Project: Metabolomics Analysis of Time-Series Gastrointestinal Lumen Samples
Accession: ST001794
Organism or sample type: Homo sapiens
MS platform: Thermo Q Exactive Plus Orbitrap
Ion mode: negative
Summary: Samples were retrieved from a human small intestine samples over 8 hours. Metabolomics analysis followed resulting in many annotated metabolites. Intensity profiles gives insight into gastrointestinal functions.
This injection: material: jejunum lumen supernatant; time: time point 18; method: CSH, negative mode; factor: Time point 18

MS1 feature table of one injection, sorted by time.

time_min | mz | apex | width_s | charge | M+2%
1.71 | 418.911 | 1.1e5 | 7 | - | -
1.72 | 212.926 | 2.6e5 | 6 | - | -
1.72 | 116.971 | 1.7e5 | 10 | - | -
1.72 | 279.232 | 1.2e5 | 6 | - | -
1.72 | 310.901 | 2.6e5 | 12 | - | -
1.72 | 287.910 | 1.2e5 | 9 | - | -
1.72 | 370.867 | 1.0e5 | 6 | - | -
1.72 | 297.996 | 7.9e4 | 8 | - | -
1.72 | 211.930 | 7.7e4 | 3 | - | -
1.73 | 288.908 | 3.3e5 | 10 | - | -
1.73 | 212.135 | 1.9e5 | 4 | - | -
1.73 | 175.952 | 1.1e5 | 3 | - | -
1.73 | 358.945 | 9.1e4 | 7 | - | -
1.73 | 118.968 | 8.5e4 | 7 | - | -
1.74 | 268.900 | 1.1e5 | 3 | - | -
1.74 | 409.243 | 1.0e5 | 4 | - | -
1.74 | 393.283 | 7.7e4 | 4 | - | -
1.75 | 215.003 | 3.4e5 | 22 | - | -
1.75 | 427.180 | 1.2e5 | 2 | - | -
1.75 | 505.373 | 1.0e5 | 5 | - | -
1.75 | 301.216 | 7.1e5 | 3 | 1 | -
1.75 | 405.239 | 1.7e5 | 2 | - | -
1.75 | 332.269 | 1.4e5 | 5 | - | -
1.76 | 554.344 | 4.7e5 | 3 | 1 | -
1.76 | 211.226 | 1.9e5 | 6 | - | -
1.76 | 213.133 | 1.3e5 | 11 | - | -
1.76 | 240.869 | 1.2e5 | 9 | - | -
1.77 | 212.058 | 6.2e5 | 29 | - | -
1.77 | 494.323 | 2.1e5 | 2 | - | -
1.77 | 544.315 | 1.2e5 | 2 | - | -
1.77 | 215.081 | 7.2e4 | 3 | - | -
1.78 | 135.034 | 2.6e5 | 22 | - | -
1.78 | 650.363 | 2.2e5 | 3 | - | -
1.78 | 269.248 | 1.3e5 | 5 | - | -
1.78 | 361.258 | 3.2e5 | 3 | - | -
1.79 | 369.239 | 4.9e5 | 9 | 1 | -
1.79 | 488.282 | 3.8e5 | 4 | - | -
1.79 | 387.213 | 3.4e5 | 4 | - | -
1.79 | 313.216 | 1.8e5 | 3 | - | -
1.79 | 259.242 | 1.7e5 | 2 | - | -
1.79 | 446.221 | 1.5e5 | 3 | - | -
1.79 | 555.174 | 8.0e4 | 3 | - | -
1.80 | 447.217 | 3.5e5 | 3 | - | -
1.80 | 466.292 | 1.7e5 | 3 | - | -
1.80 | 301.783 | 1.0e5 | 3 | - | -
1.80 | 543.223 | 9.8e4 | 2 | - | -
1.81 | 635.505 | 4.4e5 | 4 | 1 | -
1.81 | 371.219 | 4.3e5 | 3 | 1 | -
1.81 | 212.099 | 1.9e5 | 5 | - | -
1.81 | 304.691 | 1.5e5 | 2 | - | -
1.81 | 212.126 | 5.4e5 | 5 | - | -
1.81 | 467.237 | 3.3e5 | 4 | - | -
1.81 | 461.220 | 2.3e5 | 3 | - | -
1.81 | 325.213 | 2.0e5 | 4 | - | -
1.81 | 378.274 | 6.5e4 | 8 | - | -
1.82 | 174.960 | 7.9e4 | 18 | - | -
1.83 | 124.967 | 1.9e5 | 6 | - | -
1.84 | 474.852 | 9.8e4 | 4 | - | -
1.85 | 387.274 | 4.5e5 | 4 | 1 | -
1.85 | 363.229 | 1.4e5 | 3 | - | -
1.85 | 276.942 | 1.1e5 | 2 | - | -
1.85 | 194.905 | 1.0e5 | 3 | - | -
1.85 | 370.867 | 9.2e4 | 4 | - | -
1.85 | 297.152 | 8.7e4 | 3 | - | -
1.85 | 418.912 | 8.3e4 | 4 | - | -
1.85 | 314.926 | 2.9e5 | 6 | - | -
1.85 | 374.893 | 1.7e5 | 5 | - | -
1.85 | 336.908 | 1.4e5 | 4 | - | -
1.85 | 223.019 | 1.3e5 | 14 | - | -
1.85 | 157.085 | 1.1e5 | 5 | - | -
1.85 | 201.024 | 8.6e4 | 5 | - | -
1.85 | 352.928 | 8.5e4 | 4 | - | -
1.85 | 434.931 | 8.2e4 | 3 | - | -
1.85 | 136.935 | 7.1e4 | 2 | - | -
1.86 | 116.971 | 2.1e5 | 5 | - | -
1.86 | 396.929 | 1.7e5 | 4 | - | -
1.86 | 299.005 | 1.3e5 | 5 | - | -
1.86 | 364.888 | 8.2e4 | 3 | - | -
1.86 | 409.243 | 7.7e4 | 3 | - | -
1.86 | 142.003 | 7.2e4 | 5 | - | -
1.87 | 286.911 | 5.6e5 | 6 | - | -
1.87 | 213.019 | 1.4e5 | 6 | - | -
1.87 | 287.910 | 1.0e5 | 2 | - | -
1.87 | 381.008 | 7.6e4 | 3 | - | -
1.88 | 288.908 | 2.4e5 | 5 | - | -
1.88 | 213.022 | 1.2e5 | 5 | - | -
1.88 | 201.948 | 1.1e5 | 4 | - | -
1.88 | 268.900 | 7.8e4 | 3 | - | -
1.89 | 135.034 | 1.9e5 | 4 | - | -
1.89 | 323.219 | 1.9e5 | 2 | - | -
1.89 | 414.886 | 1.3e5 | 5 | - | -
1.89 | 332.269 | 1.0e5 | 2 | - | -
1.89 | 336.963 | 1.1e5 | 5 | - | -
1.89 | 434.860 | 1.0e5 | 4 | - | -
1.89 | 215.081 | 7.3e4 | 6 | - | -
1.90 | 236.970 | 1.4e5 | 5 | - | -
1.90 | 461.289 | 1.1e5 | 3 | - | -
1.91 | 212.092 | 3.2e5 | 35 | - | -
1.91 | 280.152 | 2.4e5 | 3 | - | -
1.91 | 519.223 | 1.8e5 | 4 | - | -
1.92 | 337.190 | 5.4e5 | 5 | - | -
1.92 | 176.948 | 5.0e5 | 15 | - | -
1.92 | 437.220 | 3.7e5 | 2 | - | -
1.92 | 325.237 | 3.6e5 | 2 | - | -
1.92 | 464.282 | 3.2e5 | 4 | - | -
1.92 | 363.214 | 2.7e5 | 3 | - | -
1.92 | 280.519 | 2.5e5 | 2 | - | -
1.92 | 325.183 | 2.5e5 | 8 | - | -
1.92 | 277.952 | 2.1e5 | 3 | - | -
1.92 | 401.227 | 9.3e4 | 3 | - | -
1.92 | 611.505 | 6.0e5 | 3 | 1 | -
1.92 | 663.456 | 2.8e5 | 2 | - | -
1.92 | 339.187 | 2.6e5 | 3 | - | -
1.92 | 343.244 | 2.4e5 | 2 | - | -
1.92 | 429.221 | 1.0e5 | 4 | - | -
1.93 | 443.237 | 6.4e5 | 4 | - | -
1.93 | 315.208 | 3.2e5 | 2 | - | -
1.93 | 304.209 | 1.8e5 | 4 | - | -
1.93 | 214.064 | 1.5e5 | 6 | - | -
1.94 | 423.218 | 2.2e5 | 4 | - | -
1.94 | 298.129 | 8.6e4 | 9 | - | -
1.94 | 139.005 | 3.0e5 | 4 | - | -
1.94 | 351.229 | 8.3e4 | 3 | - | -
1.95 | 158.974 | 6.9e5 | 45 | - | -
1.95 | 375.274 | 4.2e5 | 4 | - | -
1.95 | 135.034 | 2.0e5 | 10 | - | -
1.95 | 141.981 | 1.5e5 | 3 | - | -
1.96 | 212.096 | 2.0e5 | 5 | - | -
1.97 | 212.126 | 6.7e5 | 1 | - | -
1.97 | 292.890 | 3.0e5 | 24 | - | -
2.00 | 461.289 | 1.2e5 | 3 | - | -
2.00 | 237.870 | 8.7e4 | 17 | - | -
2.00 | 411.250 | 2.7e5 | 2 | 1 | 41
2.00 | 212.099 | 2.1e5 | 7 | - | -
2.00 | 414.886 | 1.4e5 | 12 | - | -
2.00 | 236.970 | 1.4e5 | 10 | - | -
2.00 | 213.135 | 1.3e5 | 9 | - | -
2.01 | 124.967 | 2.0e5 | 21 | - | -
2.02 | 137.026 | 4.0e5 | 22 | - | -
2.02 | 310.901 | 2.8e5 | 13 | - | -
2.02 | 213.018 | 1.1e5 | 4 | - | -
2.02 | 316.922 | 9.6e4 | 11 | - | -
2.02 | 272.921 | 9.0e4 | 4 | - | -
2.03 | 437.289 | 1.7e5 | 3 | - | -
2.04 | 418.911 | 1.2e5 | 12 | - | -
2.05 | 116.971 | 2.0e5 | 12 | - | -
2.05 | 412.894 | 1.2e5 | 3 | - | -
2.05 | 358.945 | 1.1e5 | 7 | - | -
2.06 | 211.226 | 1.8e5 | 16 | - | -
2.06 | 351.229 | 1.3e5 | 2 | - | -
2.06 | 381.008 | 9.0e4 | 2 | - | -
2.06 | 375.274 | 5.0e5 | 3 | 1 | -
2.06 | 220.019 | 1.2e5 | 5 | - | -
2.06 | 201.948 | 8.1e4 | 10 | - | -
2.07 | 209.933 | 1.5e5 | 9 | - | -
2.07 | 118.968 | 1.1e5 | 5 | - | -
2.07 | 269.247 | 9.7e4 | 6 | - | -
2.07 | 276.942 | 9.2e4 | 4 | - | -
2.07 | 236.915 | 8.9e4 | 6 | - | -
2.08 | 399.273 | 3.2e5 | 3 | 1 | -
2.08 | 434.860 | 1.3e5 | 6 | - | -
2.08 | 175.952 | 1.0e5 | 3 | - | -
2.09 | 242.984 | 8.4e4 | 15 | - | -
2.10 | 349.235 | 1.1e5 | 3 | - | -
2.10 | 157.085 | 9.9e4 | 15 | - | -
2.10 | 213.021 | 1.3e5 | 15 | - | -
2.11 | 437.289 | 5.1e5 | 3 | 1 | -
2.11 | 301.216 | 3.9e5 | 5 | - | -
2.11 | 413.245 | 2.7e5 | 3 | - | -
2.11 | 292.945 | 2.0e5 | 21 | - | -
2.11 | 336.909 | 1.3e5 | 4 | - | -
2.11 | 434.930 | 9.8e4 | 6 | - | -
2.11 | 226.090 | 9.5e4 | 7 | - | -
2.13 | 212.048 | 2.0e5 | 8 | - | -
2.13 | 212.102 | 1.3e5 | 11 | - | -
2.13 | 159.974 | 1.1e5 | 7 | - | -
2.13 | 352.928 | 1.1e5 | 3 | - | -
2.13 | 474.852 | 9.5e4 | 7 | - | -
2.13 | 336.963 | 9.7e4 | 6 | - | -
2.14 | 135.034 | 2.0e5 | 7 | - | -
2.14 | 287.910 | 1.0e5 | 5 | - | -
2.14 | 215.081 | 7.4e4 | 4 | - | -
2.15 | 299.005 | 1.6e5 | 13 | - | -
2.15 | 174.960 | 9.4e4 | 8 | - | -
2.16 | 200.948 | 1.3e5 | 7 | - | -
2.16 | 364.888 | 1.1e5 | 5 | - | -
2.16 | 116.933 | 1.1e5 | 11 | - | -
2.16 | 268.900 | 9.5e4 | 9 | - | -
2.16 | 166.031 | 2.2e5 | 15 | - | -
2.16 | 409.243 | 1.4e5 | 4 | - | -
2.17 | 368.246 | 3.9e5 | 8 | - | -
2.17 | 202.944 | 3.0e5 | 21 | - | -
2.17 | 202.986 | 1.9e5 | 3 | - | -
2.17 | 393.294 | 1.4e5 | 3 | - | -
2.17 | 666.357 | 9.4e4 | 2 | - | -
2.17 | 146.023 | 8.0e4 | 9 | - | -
2.18 | 137.026 | 4.8e5 | 5 | - | -
2.18 | 184.042 | 3.9e5 | 18 | - | -
2.18 | 332.269 | 1.7e5 | 7 | - | -
2.18 | 220.019 | 1.5e5 | 7 | - | -
2.18 | 148.111 | 1.3e5 | 9 | - | -
2.18 | 341.268 | 1.2e5 | 1 | - | -
2.18 | 584.356 | 1.1e5 | 3 | - | -
2.18 | 519.268 | 1.0e5 | 2 | - | -
2.19 | 173.956 | 5.4e5 | 24 | - | -
2.19 | 561.377 | 5.2e5 | 3 | 1 | -
2.19 | 155.945 | 3.5e5 | 24 | - | -
2.19 | 664.379 | 3.3e5 | 4 | 1 | -
2.19 | 142.977 | 2.9e5 | 2 | - | -
2.19 | 508.338 | 2.6e5 | 3 | - | -
2.19 | 419.255 | 2.1e5 | 4 | - | -
2.19 | 558.331 | 1.7e5 | 3 | - | -
2.19 | 650.363 | 1.5e5 | 3 | - | -
2.19 | 145.594 | 1.2e5 | 3 | - | -
2.19 | 145.597 | 7.1e4 | 2 | - | -
2.19 | 369.239 | 5.4e5 | 16 | 1 | -
2.19 | 389.245 | 4.2e5 | 3 | 1 | 28
2.19 | 469.264 | 2.2e5 | 14 | - | -
2.19 | 262.020 | 2.0e5 | 15 | - | -
2.19 | 393.283 | 1.6e5 | 3 | - | -
2.19 | 284.266 | 1.4e5 | 5 | - | -
2.19 | 394.261 | 1.1e5 | 6 | - | -
2.19 | 433.333 | 9.9e4 | 4 | - | -
2.20 | 212.055 | 4.1e5 | 6 | - | -
2.20 | 143.106 | 1.9e5 | 20 | - | -
2.21 | 137.026 | 5.0e5 | 12 | - | -
2.21 | 463.326 | 1.7e5 | 7 | - | -
2.21 | 215.008 | 1.1e5 | 4 | - | -
2.21 | 401.235 | 5.2e5 | 3 | 1 | 42
2.21 | 479.212 | 3.8e5 | 3 | 1 | -
2.21 | 637.521 | 1.2e5 | 3 | - | -
2.22 | 387.250 | 7.2e5 | 3 | 1 | -
2.22 | 135.034 | 2.2e5 | 11 | - | -
2.22 | 373.234 | 1.1e5 | 3 | - | -
2.22 | 389.230 | 7.0e4 | 3 | - | -
2.23 | 139.005 | 2.7e5 | 4 | - | -
2.23 | 363.206 | 1.8e5 | 3 | - | -
2.23 | 144.973 | 1.3e5 | 7 | - | -
2.24 | 445.220 | 1.5e5 | 8 | - | -
2.24 | 213.022 | 1.4e5 | 4 | - | -
2.24 | 316.922 | 1.1e5 | 4 | - | -
2.24 | 474.852 | 1.0e5 | 7 | - | -
2.25 | 212.099 | 1.4e5 | 8 | - | -
2.25 | 123.900 | 1.1e5 | 3 | - | -
2.26 | 314.926 | 3.2e5 | 22 | - | -
2.26 | 401.289 | 1.2e5 | 2 | - | -
2.26 | 223.019 | 1.1e5 | 5 | - | -
2.26 | 364.888 | 1.1e5 | 4 | - | -
2.27 | 202.986 | 1.5e5 | 6 | - | -
2.27 | 118.968 | 7.9e4 | 4 | - | -
2.27 | 300.911 | 6.9e4 | 4 | - | -
2.27 | 286.911 | 7.0e5 | 8 | - | -
2.27 | 212.051 | 1.9e5 | 8 | - | -
2.27 | 142.039 | 9.5e4 | 8 | - | -
2.28 | 288.908 | 3.0e5 | 23 | - | -
2.28 | 254.960 | 2.7e5 | 10 | - | -
2.28 | 396.929 | 1.6e5 | 5 | - | -
2.28 | 434.930 | 8.5e4 | 5 | - | -
2.28 | 234.920 | 3.3e5 | 24 | - | -
2.28 | 374.893 | 1.7e5 | 6 | - | -
2.28 | 352.928 | 1.0e5 | 3 | - | -
2.28 | 276.942 | 9.7e4 | 6 | - | -
2.28 | 194.905 | 8.5e4 | 12 | - | -
2.29 | 358.945 | 1.1e5 | 3 | - | -
2.29 | 201.024 | 1.1e5 | 4 | - | -
2.29 | 415.305 | 1.0e5 | 3 | - | -
2.29 | 297.996 | 9.6e4 | 9 | - | -
2.29 | 293.890 | 8.7e4 | 4 | - | -
2.29 | 312.897 | 8.4e4 | 3 | - | -
2.30 | 136.935 | 1.1e5 | 2 | - | -
2.31 | 142.977 | 2.7e5 | 8 | - | -
2.31 | 213.019 | 1.2e5 | 11 | - | -
2.31 | 197.047 | 1.1e5 | 2 | - | -
2.32 | 212.926 | 3.0e5 | 3 | - | -
2.32 | 211.226 | 2.6e5 | 3 | - | -
2.32 | 505.373 | 1.9e5 | 4 | - | -
2.32 | 256.357 | 1.3e5 | 2 | - | -
2.33 | 536.472 | 3.7e5 | 2 | - | -
2.34 | 356.234 | 5.8e5 | 3 | - | -
2.34 | 301.237 | 5.6e5 | 3 | - | -
2.34 | 339.213 | 2.4e5 | 3 | - | -
2.34 | 358.230 | 2.2e5 | 3 | - | -
2.34 | 118.028 | 2.0e5 | 3 | - | -
2.34 | 495.223 | 1.8e5 | 4 | - | -
2.34 | 293.247 | 9.7e4 | 3 | - | -
2.34 | 317.249 | 9.5e4 | 2 | - | -
2.34 | 514.490 | 6.2e5 | 3 | - | -
2.34 | 615.456 | 3.0e5 | 3 | - | -
2.34 | 440.282 | 2.8e5 | 3 | - | -
2.34 | 315.188 | 1.4e5 | 4 | - | -
2.34 | 405.222 | 1.4e5 | 3 | - | -
2.34 | 393.267 | 1.1e5 | 3 | - | -
2.34 | 459.230 | 9.3e4 | 2 | - | -
2.35 | 313.190 | 6.1e5 | 4 | - | -
2.35 | 413.220 | 5.6e5 | 3 | - | -
2.35 | 319.245 | 2.8e5 | 2 | - | -
2.35 | 304.209 | 2.5e5 | 4 | - | -
2.35 | 377.227 | 2.3e5 | 2 | - | -
2.36 | 295.224 | 2.8e5 | 2 | - | -
2.36 | 141.018 | 9.9e4 | 3 | - | -
2.37 | 171.137 | 2.2e5 | 4 | - | -
2.38 | 178.944 | 7.8e4 | 4 | - | -
2.39 | 213.133 | 1.5e5 | 20 | - | -
2.39 | 220.019 | 1.4e5 | 5 | - | -
2.39 | 287.910 | 1.0e5 | 3 | - | -
2.40 | 226.090 | 1.1e5 | 3 | - | -
2.40 | 223.019 | 1.1e5 | 4 | - | -
2.40 | 298.129 | 8.6e4 | 8 | - | -
2.41 | 212.014 | 5.8e5 | 2 | - | -
2.41 | 364.888 | 1.2e5 | 3 | - | -
2.41 | 215.081 | 9.9e4 | 3 | - | -
2.41 | 409.243 | 9.5e4 | 3 | - | -
2.42 | 267.232 | 6.4e5 | 3 | 1 | -
2.42 | 215.003 | 3.6e5 | 11 | - | -
2.42 | 396.929 | 1.9e5 | 10 | - | -
2.42 | 292.945 | 1.7e5 | 9 | - | -
2.42 | 175.952 | 9.8e4 | 2 | - | -
2.42 | 269.248 | 9.1e4 | 10 | - | -
2.42 | 204.969 | 8.8e4 | 5 | - | -
2.42 | 200.949 | 8.7e4 | 8 | - | -
2.43 | 310.901 | 2.3e5 | 10 | - | -
2.43 | 227.200 | 1.2e5 | 5 | - | -
2.43 | 199.169 | 1.1e5 | 4 | - | -
2.43 | 305.022 | 9.3e4 | 7 | - | -
2.43 | 212.929 | 8.1e4 | 3 | - | -
2.44 | 314.926 | 3.0e5 | 10 | - | -
2.44 | 212.096 | 2.0e5 | 10 | - | -
2.44 | 434.859 | 8.6e4 | 6 | - | -
2.44 | 233.923 | 2.6e5 | 10 | - | -
2.44 | 299.005 | 1.8e5 | 8 | - | -
2.44 | 445.220 | 1.3e5 | 8 | - | -
2.44 | 316.922 | 9.6e4 | 9 | - | -
2.45 | 292.890 | 3.0e5 | 10 | - | -
2.45 | 262.020 | 1.8e5 | 7 | - | -
2.45 | 116.933 | 7.8e4 | 5 | - | -
2.46 | 288.908 | 3.3e5 | 8 | - | -
2.46 | 370.867 | 1.0e5 | 9 | - | -
2.46 | 336.897 | 7.7e4 | 2 | - | -
2.46 | 144.973 | 8.8e4 | 4 | - | -
2.47 | 116.971 | 2.3e5 | 7 | - | -
2.47 | 197.047 | 1.2e5 | 10 | - | -
2.47 | 418.912 | 1.2e5 | 7 | - | -
2.47 | 141.981 | 8.6e4 | 4 | - | -
2.47 | 297.996 | 8.6e4 | 4 | - | -
2.47 | 242.984 | 8.5e4 | 3 | - | -
2.48 | 137.026 | 3.6e5 | 2 | - | -
2.48 | 246.980 | 1.7e5 | 19 | - | -
2.48 | 474.852 | 1.3e5 | 5 | - | -
2.48 | 118.968 | 9.5e4 | 5 | - | -
2.48 | 312.897 | 8.8e4 | 4 | - | -
2.48 | 374.893 | 1.8e5 | 9 | - | -
2.48 | 336.963 | 1.2e5 | 2 | - | -
2.48 | 358.945 | 1.1e5 | 5 | - | -
2.49 | 212.927 | 2.5e5 | 5 | - | -
2.49 | 415.305 | 8.4e4 | 4 | - | -
2.50 | 136.935 | 9.8e4 | 10 | - | -
2.50 | 293.890 | 9.8e4 | 1 | - | -
2.50 | 201.024 | 9.4e4 | 5 | - | -
2.50 | 212.055 | 3.4e5 | 15 | - | -
2.50 | 124.967 | 1.5e5 | 10 | - | -
2.50 | 148.111 | 1.3e5 | 5 | - | -
2.50 | 276.942 | 1.2e5 | 9 | - | -
2.51 | 163.111 | 1.9e5 | 11 | - | -
2.51 | 202.986 | 1.4e5 | 9 | - | -
2.51 | 157.085 | 1.0e5 | 4 | - | -
2.51 | 159.974 | 9.9e4 | 4 | - | -
2.52 | 368.245 | 4.8e5 | 5 | - | -
2.52 | 393.283 | 1.4e5 | 4 | - | -
2.52 | 236.970 | 1.2e5 | 2 | - | -
2.52 | 139.005 | 2.6e5 | 2 | - | -
2.53 | 137.026 | 4.0e5 | 4 | - | -
2.53 | 154.949 | 6.6e4 | 2 | - | -
2.54 | 288.291 | 5.5e5 | 3 | - | -
2.54 | 431.237 | 2.1e5 | 5 | - | -
2.54 | 198.058 | 1.8e5 | 10 | - | -
2.54 | 521.239 | 1.7e5 | 2 | - | -
2.55 | 211.225 | 2.7e5 | 3 | - | -
2.55 | 347.256 | 3.9e5 | 3 | - | -
2.55 | 425.233 | 1.1e5 | 5 | - | -
2.56 | 466.297 | 6.9e5 | 4 | 1 | -
2.56 | 293.175 | 6.4e5 | 3 | - | -
2.56 | 279.955 | 6.2e5 | 1 | - | -
2.56 | 439.236 | 5.7e5 | 3 | - | -
2.56 | 282.549 | 5.3e5 | 1 | - | -
2.56 | 419.282 | 5.1e5 | 2 | - | -
2.56 | 365.230 | 4.2e5 | 4 | - | -
2.56 | 403.242 | 4.2e5 | 3 | - | -
2.57 | 667.487 | 5.5e5 | 3 | 1 | -
2.57 | 317.224 | 5.4e5 | 3 | - | -
2.57 | 345.260 | 5.4e5 | 3 | - | -
2.57 | 341.203 | 2.0e5 | 4 | - | -
2.57 | 463.326 | 3.7e5 | 4 | - | -
2.57 | 212.092 | 3.5e5 | 6 | - | -
2.57 | 340.209 | 1.3e5 | 5 | - | -
2.58 | 304.209 | 3.9e5 | 4 | - | -
2.59 | 156.996 | 3.5e5 | 2 | - | -
2.60 | 212.053 | 2.7e5 | 6 | - | -
2.60 | 202.944 | 1.8e5 | 8 | - | -
2.61 | 135.034 | 2.7e5 | 5 | - | -
2.62 | 451.293 | 2.4e5 | 2 | - | -
